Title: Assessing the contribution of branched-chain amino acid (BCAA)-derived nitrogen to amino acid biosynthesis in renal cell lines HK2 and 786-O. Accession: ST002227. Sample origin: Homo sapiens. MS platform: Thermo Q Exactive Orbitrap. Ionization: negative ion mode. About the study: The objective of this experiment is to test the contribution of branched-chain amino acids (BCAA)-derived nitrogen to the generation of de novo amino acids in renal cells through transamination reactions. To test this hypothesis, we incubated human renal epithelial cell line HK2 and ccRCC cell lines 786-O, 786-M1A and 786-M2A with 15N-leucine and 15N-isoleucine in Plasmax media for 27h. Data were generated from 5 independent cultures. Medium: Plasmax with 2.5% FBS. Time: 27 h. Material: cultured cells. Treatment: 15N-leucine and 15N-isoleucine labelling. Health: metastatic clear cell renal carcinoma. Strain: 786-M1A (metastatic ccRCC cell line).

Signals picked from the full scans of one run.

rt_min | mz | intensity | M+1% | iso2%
7.86 | 103.999 | 4.2e5 | - | -
7.86 | 260.997 | 2.7e5 | 7 | -
7.86 | 96.977 | 2.5e5 | - | -
7.86 | 164.038 | 1.1e5 | - | -
7.88 | 121.029 | 6.7e5 | - | -
7.88 | 116.928 | 5.6e5 | - | -
7.88 | 84.009 | 4.0e5 | - | -
7.88 | 111.020 | 2.9e5 | - | -
7.88 | 244.067 | 2.3e5 | - | -
7.88 | 205.159 | 1.5e5 | - | -
7.88 | 183.075 | 5.5e4 | - | -
7.88 | 219.052 | 4.9e4 | - | -
7.96 | 85.029 | 3.3e5 | - | -
7.96 | 199.133 | 6.0e4 | - | -
7.98 | 121.029 | 6.3e5 | - | -
7.98 | 102.056 | 6.0e5 | - | -
7.98 | 225.795 | 1.8e5 | - | -
7.98 | 253.092 | 1.3e5 | - | -
7.98 | 289.069 | 7.3e4 | - | -
8.01 | 114.056 | 3.9e5 | - | -
8.01 | 221.800 | 2.5e5 | - | -
8.03 | 96.977 | 2.5e5 | - | -
8.03 | 267.025 | 1.2e5 | - | -
8.03 | 227.793 | 5.2e4 | - | -
8.05 | 125.900 | 6.5e5 | - | -
8.05 | 78.919 | 1.5e5 | - | -
8.05 | 80.917 | 1.4e5 | - | -
8.05 | 173.093 | 1.3e5 | - | -
8.09 | 223.798 | 3.4e5 | - | -
8.09 | 96.977 | 2.4e5 | - | -
8.09 | 289.007 | 5.2e4 | - | -
8.11 | 146.966 | 3.7e5 | - | -
8.11 | 94.993 | 7.4e4 | - | -
8.13 | 121.029 | 7.0e5 | - | -
8.16 | 141.923 | 9.4e4 | - | -
8.16 | 219.184 | 8.2e4 | - | -
8.16 | 142.051 | 5.2e4 | - | -
8.18 | 114.056 | 3.8e5 | - | -
8.18 | 244.905 | 5.0e4 | - | -
8.20 | 146.966 | 4.4e5 | - | -
8.20 | 84.009 | 3.9e5 | - | -
8.20 | 126.905 | 6.5e4 | - | -
8.20 | 219.207 | 5.2e4 | - | -
8.20 | 101.981 | 4.9e4 | - | -
8.22 | 80.917 | 1.5e5 | - | -
8.24 | 121.029 | 6.7e5 | - | -
8.24 | 103.999 | 4.5e5 | - | -
8.24 | 95.980 | 4.0e5 | - | -
8.24 | 85.029 | 2.8e5 | - | -
8.24 | 188.939 | 1.6e5 | - | -
8.26 | 141.092 | 1.2e5 | - | -
8.26 | 155.071 | 6.3e4 | - | -
8.28 | 138.019 | 5.1e5 | - | -
8.28 | 312.011 | 6.8e4 | - | -
8.31 | 114.056 | 3.3e5 | - | -
8.31 | 98.967 | 1.8e5 | - | -
8.31 | 254.882 | 1.7e5 | - | -
8.31 | 140.919 | 1.0e5 | - | -
8.31 | 140.978 | 8.1e4 | - | -
8.31 | 194.939 | 6.1e4 | - | -
8.33 | 228.931 | 3.9e5 | - | -
8.33 | 96.977 | 2.7e5 | - | -
8.33 | 76.970 | 2.6e5 | - | -
8.33 | 265.148 | 6.4e4 | - | -
8.33 | 277.050 | 5.7e4 | - | -
8.35 | 252.884 | 1.7e5 | - | -
8.35 | 206.949 | 1.0e5 | - | -
8.35 | 312.914 | 9.1e4 | - | -
8.35 | 134.973 | 5.3e4 | - | -
8.37 | 377.982 | 5.6e4 | - | -
8.39 | 294.903 | 1.7e5 | - | -
8.39 | 78.919 | 1.5e5 | - | -
8.39 | 328.879 | 4.9e4 | - | -
8.41 | 162.960 | 2.9e5 | - | -
8.41 | 234.921 | 1.1e5 | - | -
8.41 | 302.072 | 1.0e5 | - | -
8.41 | 117.928 | 8.4e4 | - | -
8.41 | 330.861 | 7.3e4 | - | -
8.41 | 391.908 | 5.0e4 | - | -
8.43 | 116.928 | 7.1e5 | - | -
8.43 | 121.029 | 6.7e5 | - | -
8.43 | 127.897 | 2.9e5 | - | -
8.43 | 334.896 | 1.9e5 | - | -
8.43 | 80.917 | 1.8e5 | - | -
8.43 | 155.947 | 9.3e4 | - | -
8.43 | 223.028 | 8.0e4 | - | -
8.45 | 178.815 | 2.6e5 | - | -
8.45 | 275.054 | 1.5e5 | - | -
8.45 | 180.812 | 1.2e5 | - | -
8.45 | 222.914 | 6.8e4 | - | -
8.45 | 239.077 | 5.3e4 | - | -
8.47 | 84.009 | 4.2e5 | - | -
8.47 | 184.967 | 1.7e5 | - | -
8.47 | 273.883 | 7.0e4 | - | -
8.47 | 149.045 | 6.3e4 | - | -
8.47 | 272.921 | 5.9e4 | - | -
8.50 | 124.122 | 1.6e5 | - | -
8.52 | 89.024 | 3.5e5 | - | -
8.52 | 332.859 | 7.4e4 | - | -
8.52 | 142.051 | 5.1e4 | - | -
8.54 | 292.891 | 1.0e5 | - | -
8.56 | 174.962 | 7.4e4 | - | -
8.56 | 268.924 | 6.4e4 | - | -
8.58 | 214.832 | 4.6e5 | - | -
8.58 | 80.917 | 1.9e5 | - | -
8.58 | 176.817 | 1.7e5 | - | -
8.58 | 400.867 | 1.3e5 | - | -
8.58 | 167.057 | 1.2e5 | - | -
8.58 | 262.907 | 5.6e4 | - | -
8.58 | 310.877 | 5.0e4 | - | -
8.60 | 84.009 | 3.8e5 | - | -
8.60 | 98.967 | 2.7e5 | - | -
8.60 | 134.894 | 1.2e5 | - | -
8.62 | 179.056 | 3.9e5 | - | -
8.62 | 156.943 | 1.1e5 | - | -
8.64 | 116.928 | 7.2e5 | - | -
8.64 | 233.924 | 1.9e5 | - | -
8.64 | 310.902 | 1.8e5 | - | -
8.64 | 78.919 | 1.5e5 | - | -
8.64 | 206.046 | 8.0e4 | - | -
8.67 | 103.999 | 4.6e5 | - | -
8.67 | 95.980 | 3.7e5 | - | -
8.67 | 258.982 | 3.0e5 | - | -
8.67 | 313.931 | 2.7e5 | - | -
8.67 | 216.830 | 2.0e5 | - | -
8.67 | 333.049 | 1.3e5 | - | -
8.67 | 94.993 | 8.1e4 | - | -
8.67 | 211.001 | 6.8e4 | - | -
8.69 | 90.971 | 4.1e5 | - | -
8.69 | 260.980 | 2.9e5 | - | -
8.69 | 202.033 | 1.1e5 | - | -
8.69 | 168.050 | 9.9e4 | - | -
8.71 | 85.029 | 3.3e5 | - | -
8.71 | 351.961 | 8.6e4 | - | -
8.71 | 192.911 | 7.1e4 | - | -
8.71 | 118.046 | 5.3e4 | - | -
8.73 | 158.043 | 2.2e5 | - | -
8.73 | 245.997 | 1.2e5 | - | -
8.73 | 127.040 | 6.6e4 | - | -
8.73 | 314.930 | 5.3e4 | - | -
8.73 | 391.954 | 4.9e4 | - | -
8.75 | 103.999 | 4.5e5 | - | -
8.75 | 203.028 | 4.1e5 | 7 | -
8.75 | 122.967 | 1.2e5 | - | -
8.75 | 285.989 | 1.1e5 | - | -
8.75 | 300.129 | 8.4e4 | - | -
8.75 | 180.025 | 6.5e4 | - | -
8.75 | 118.056 | 6.4e4 | - | -
8.75 | 196.903 | 6.2e4 | - | -
8.77 | 358.135 | 8.7e4 | - | -
8.79 | 132.923 | 7.0e4 | - | -
8.81 | 103.999 | 5.4e5 | - | -
8.81 | 369.993 | 3.6e5 | 18 | 9
8.81 | 351.982 | 9.3e4 | - | -
8.81 | 94.993 | 8.3e4 | - | -
8.81 | 105.055 | 5.5e4 | - | -
8.81 | 378.097 | 4.9e4 | - | -
8.83 | 293.015 | 1.6e5 | 27 | -
8.83 | 294.013 | 1.4e5 | - | -
8.83 | 269.964 | 1.4e5 | - | -
8.83 | 93.019 | 1.0e5 | - | -
8.83 | 119.048 | 7.1e4 | - | -
8.83 | 392.993 | 6.4e4 | - | -
8.83 | 287.029 | 5.9e4 | - | -
8.83 | 327.022 | 5.0e4 | - | -
8.85 | 335.935 | 7.1e4 | - | -
8.85 | 118.038 | 6.7e4 | - | -
8.85 | 383.114 | 6.7e4 | - | -
8.88 | 308.098 | 4.8e5 | 17 | -
8.88 | 364.091 | 1.8e5 | - | -
8.88 | 290.088 | 1.2e5 | - | -
8.88 | 221.150 | 9.6e4 | - | -
8.88 | 86.025 | 7.8e4 | - | -
8.88 | 118.064 | 6.2e4 | - | -
8.88 | 416.960 | 6.1e4 | - | -
8.90 | 114.936 | 2.4e5 | - | -
8.90 | 247.982 | 9.6e4 | - | -
8.90 | 711.993 | 9.5e4 | - | -
8.90 | 169.065 | 9.5e4 | - | -
8.90 | 566.992 | 5.5e4 | - | -
8.90 | 313.050 | 5.1e4 | - | -
8.92 | 457.993 | 1.3e5 | - | -
8.92 | 133.087 | 6.7e4 | - | -
8.92 | 604.988 | 6.2e4 | - | -
8.94 | 124.020 | 3.0e5 | - | -
8.94 | 334.081 | 1.6e5 | - | -
8.94 | 207.102 | 1.1e5 | - | -
8.94 | 219.166 | 9.1e4 | - | -
8.94 | 201.076 | 7.3e4 | - | -
8.96 | 124.002 | 7.3e5 | - | -
8.96 | 124.003 | 6.8e5 | - | -
8.96 | 124.001 | 3.3e5 | - | -
8.96 | 543.015 | 2.4e5 | 9 | 21
8.96 | 124.016 | 1.2e5 | - | -
8.96 | 123.969 | 1.2e5 | - | -
8.96 | 219.164 | 1.0e5 | - | -
8.96 | 229.971 | 7.8e4 | - | -
8.96 | 362.139 | 6.9e4 | - | -
8.96 | 433.113 | 6.5e4 | - | -
8.98 | 105.936 | 5.4e5 | - | -
8.98 | 212.834 | 4.2e5 | - | -
8.98 | 499.051 | 2.0e5 | - | -
8.98 | 624.065 | 1.1e5 | - | -
8.98 | 197.975 | 1.0e5 | - | -
8.98 | 306.086 | 7.4e4 | - | -
8.98 | 415.102 | 6.6e4 | - | -
8.98 | 227.128 | 6.4e4 | - | -
8.98 | 359.936 | 5.4e4 | - | -
9.00 | 163.999 | 7.5e5 | - | -
9.00 | 103.999 | 5.5e5 | - | -
9.00 | 79.957 | 3.3e5 | - | -
9.00 | 207.989 | 3.0e5 | - | -
9.00 | 521.032 | 2.8e5 | - | -
9.00 | 79.956 | 1.4e5 | - | -
9.00 | 646.048 | 1.4e5 | - | -
9.00 | 668.029 | 1.4e5 | - | -
9.00 | 106.981 | 1.2e5 | - | -
9.00 | 690.012 | 1.1e5 | - | -
9.00 | 396.018 | 7.3e4 | - | -
9.00 | 121.992 | 6.3e4 | - | -
9.00 | 341.979 | 5.2e4 | - | -
9.02 | 335.095 | 1.6e5 | - | -
9.02 | 94.993 | 1.1e5 | - | -
9.04 | 121.029 | 7.6e5 | - | -
9.04 | 129.092 | 6.4e5 | - | -
9.04 | 357.939 | 2.0e5 | - | -
9.04 | 219.186 | 1.0e5 | - | -
9.04 | 479.923 | 7.8e4 | - | -
9.04 | 167.997 | 6.7e4 | - | -
9.06 | 138.019 | 5.3e5 | 11 | -
9.06 | 105.936 | 5.3e5 | - | -
9.06 | 298.971 | 4.4e5 | 22 | 6
9.06 | 170.082 | 1.3e5 | - | -
9.06 | 401.946 | 1.2e5 | - | -
9.06 | 435.916 | 7.9e4 | - | -
9.06 | 523.028 | 6.0e4 | - | -
9.08 | 114.056 | 3.9e5 | - | -
9.08 | 123.970 | 9.9e4 | - | -
9.08 | 382.048 | 8.8e4 | - | -
9.08 | 418.190 | 6.7e4 | - | -
9.11 | 299.968 | 4.3e5 | - | -
9.11 | 125.004 | 4.1e5 | 10 | 24
9.11 | 418.000 | 3.2e5 | - | -
9.11 | 564.996 | 2.0e5 | - | -
9.11 | 453.927 | 1.8e5 | 23 | 27
9.11 | 114.902 | 9.0e4 | - | -
9.11 | 213.186 | 6.7e4 | - | -
9.11 | 286.977 | 6.2e4 | - | -
9.11 | 507.148 | 4.8e4 | - | -
9.13 | 310.996 | 2.4e5 | - | -
9.13 | 376.967 | 1.6e5 | - | -
9.13 | 523.964 | 1.1e5 | - | -
9.13 | 239.059 | 1.0e5 | - | -
9.13 | 166.051 | 7.9e4 | - | -
9.13 | 273.007 | 6.1e4 | - | -
9.13 | 278.981 | 5.4e4 | - | -
9.15 | 272.999 | 3.7e5 | - | -
9.15 | 76.970 | 3.1e5 | - | -
9.15 | 93.019 | 1.2e5 | - | -
9.15 | 124.023 | 1.2e5 | - | -
9.15 | 194.082 | 1.0e5 | - | -
9.15 | 124.025 | 8.9e4 | - | -
9.15 | 347.102 | 8.0e4 | - | -
9.15 | 172.954 | 6.7e4 | - | -
9.17 | 222.764 | 6.6e4 | - | -
9.17 | 563.956 | 5.4e4 | - | -
9.19 | 436.112 | 2.5e5 | 17 | -
9.19 | 273.883 | 6.8e4 | - | -
9.21 | 96.969 | 4.7e5 | - | -
9.21 | 417.187 | 1.3e5 | - | -
9.21 | 416.960 | 9.8e4 | - | -
9.21 | 192.911 | 7.5e4 | - | -
9.23 | 272.883 | 2.9e5 | - | -
9.23 | 269.964 | 2.0e5 | - | -
9.23 | 78.919 | 1.6e5 | - | -
9.23 | 335.936 | 1.1e5 | - | -
9.23 | 117.929 | 1.0e5 | - | -
9.23 | 350.860 | 6.5e4 | - | -
9.23 | 94.030 | 6.5e4 | - | -
9.23 | 375.928 | 6.1e4 | - | -
9.23 | 264.160 | 6.0e4 | - | -
9.23 | 482.932 | 5.5e4 | - | -
9.26 | 84.009 | 4.9e5 | - | -
9.26 | 89.024 | 4.0e5 | - | -
9.26 | 260.980 | 2.8e5 | - | -
9.26 | 195.905 | 2.6e5 | 14 | -
9.26 | 113.024 | 2.1e5 | - | -
9.26 | 310.902 | 1.9e5 | - | -
9.26 | 265.047 | 1.4e5 | - | -
9.26 | 254.882 | 1.4e5 | - | -
9.26 | 119.035 | 1.2e5 | - | -
9.26 | 277.047 | 8.1e4 | - | -
9.26 | 286.911 | 7.7e4 | - | -
9.26 | 330.861 | 5.7e4 | - | -
9.26 | 196.903 | 5.5e4 | - | -
9.26 | 261.978 | 5.5e4 | - | -
9.26 | 224.762 | 4.9e4 | - | -
9.28 | 116.928 | 7.1e5 | - | -
9.28 | 242.051 | 5.6e5 | 7 | -
9.28 | 105.936 | 5.5e5 | - | -
9.28 | 80.917 | 1.8e5 | - | -
9.28 | 228.931 | 1.5e5 | - | -
9.28 | 162.960 | 1.3e5 | - | -
9.28 | 292.891 | 9.1e4 | - | -
9.28 | 188.939 | 8.1e4 | - | -
9.28 | 183.015 | 7.5e4 | - | -
9.28 | 206.046 | 6.1e4 | - | -
9.28 | 219.207 | 5.8e4 | - | -
9.28 | 216.036 | 5.8e4 | - | -
9.30 | 235.953 | 3.8e5 | - | -
9.30 | 164.035 | 2.9e5 | - | -
9.30 | 233.924 | 1.9e5 | - | -
9.30 | 146.966 | 1.5e5 | - | -
9.30 | 155.946 | 1.2e5 | - | -
9.30 | 143.035 | 1.0e5 | - | -
9.30 | 174.962 | 9.6e4 | - | -
9.30 | 206.949 | 4.9e4 | - | -
9.32 | 310.114 | 2.5e5 | 14 | -
9.32 | 80.012 | 2.0e5 | - | -
9.32 | 281.150 | 1.4e5 | - | -
9.32 | 234.921 | 1.3e5 | - | -
9.32 | 260.129 | 9.0e4 | - | -
9.32 | 374.094 | 6.6e4 | - | -
9.34 | 76.970 | 3.2e5 | - | -
9.34 | 299.041 | 8.1e4 | - | -
9.34 | 302.073 | 6.7e4 | - | -
9.34 | 277.144 | 6.4e4 | - | -
9.34 | 293.015 | 5.5e4 | - | -
9.36 | 170.996 | 6.2e5 | - | -
9.36 | 262.005 | 2.4e5 | - | -
9.36 | 128.035 | 2.3e5 | - | -
9.36 | 258.008 | 1.3e5 | - | -
9.36 | 304.016 | 1.2e5 | - | -
9.36 | 210.931 | 9.8e4 | - | -
9.36 | 305.175 | 6.0e4 | - | -
9.36 | 268.103 | 5.8e4 | - | -
9.36 | 226.108 | 5.7e4 | - | -
9.36 | 298.000 | 5.3e4 | - | -
9.38 | 116.928 | 6.5e5 | - | -
9.38 | 277.058 | 4.2e5 | - | -
9.38 | 301.058 | 4.0e5 | 9 | -
9.38 | 279.076 | 1.2e5 | - | -
9.38 | 349.161 | 8.6e4 | - | -
9.38 | 120.045 | 8.5e4 | - | -
9.38 | 406.004 | 8.5e4 | - | -
9.38 | 149.060 | 6.8e4 | - | -
9.38 | 130.095 | 6.4e4 | - | -
9.38 | 283.102 | 6.4e4 | - | -
9.38 | 430.110 | 5.6e4 | - | -
9.40 | 76.970 | 3.5e5 | - | -
9.40 | 310.125 | 3.3e5 | - | -
9.40 | 238.127 | 3.3e5 | - | -
9.40 | 307.166 | 5.9e4 | - | -
9.42 | 125.900 | 5.7e5 | - | -
9.42 | 89.037 | 5.5e5 | - | -
9.42 | 90.971 | 5.5e5 | - | -
9.42 | 95.980 | 5.3e5 | - | -
9.42 | 102.056 | 4.6e5 | - | -
9.42 | 192.036 | 1.8e5 | - | -
9.42 | 305.095 | 1.6e5 | - | -
9.42 | 184.061 | 7.4e4 | - | -
9.42 | 239.077 | 6.4e4 | - | -
9.42 | 458.146 | 5.1e4 | - | -
9.42 | 231.098 | 4.9e4 | - | -
9.42 | 389.077 | 4.9e4 | - | -
9.44 | 84.009 | 5.2e5 | - | -
9.44 | 293.175 | 4.5e5 | 24 | -
9.44 | 188.092 | 2.8e5 | - | -
9.44 | 186.019 | 1.4e5 | - | -
9.44 | 436.164 | 1.4e5 | - | -
9.44 | 96.985 | 1.1e5 | - | -
9.44 | 442.167 | 7.9e4 | - | -
9.44 | 201.076 | 6.7e4 | - | -
9.44 | 217.057 | 6.2e4 | - | -
9.44 | 136.051 | 6.2e4 | - | -
9.44 | 284.267 | 5.5e4 | - | -
9.47 | 271.102 | 1.4e5 | - | -
9.47 | 394.146 | 1.3e5 | - | -
9.47 | 215.039 | 1.2e5 | - | -
9.47 | 244.118 | 1.0e5 | - | -
9.47 | 244.170 | 9.9e4 | - | -
9.47 | 215.092 | 9.8e4 | - | -
9.47 | 238.108 | 9.6e4 | - | -
9.47 | 693.267 | 8.1e4 | - | -
9.47 | 170.054 | 6.4e4 | - | -
9.47 | 330.171 | 5.8e4 | - | -
9.47 | 187.097 | 5.5e4 | - | -
9.49 | 112.051 | 3.4e5 | - | -
9.49 | 147.030 | 3.2e5 | - | -
9.49 | 214.044 | 1.8e5 | - | -
9.49 | 162.077 | 1.4e5 | - | -
9.49 | 466.167 | 1.1e5 | 21 | -
9.49 | 94.993 | 9.1e4 | - | -
9.49 | 269.982 | 5.2e4 | - | -
9.49 | 111.045 | 5.2e4 | - | -
9.51 | 137.035 | 2.3e5 | - | -
9.51 | 304.027 | 1.8e5 | - | -
9.51 | 341.149 | 1.5e5 | - | -
9.51 | 261.131 | 1.2e5 | - | -
9.51 | 262.144 | 1.2e5 | - | -
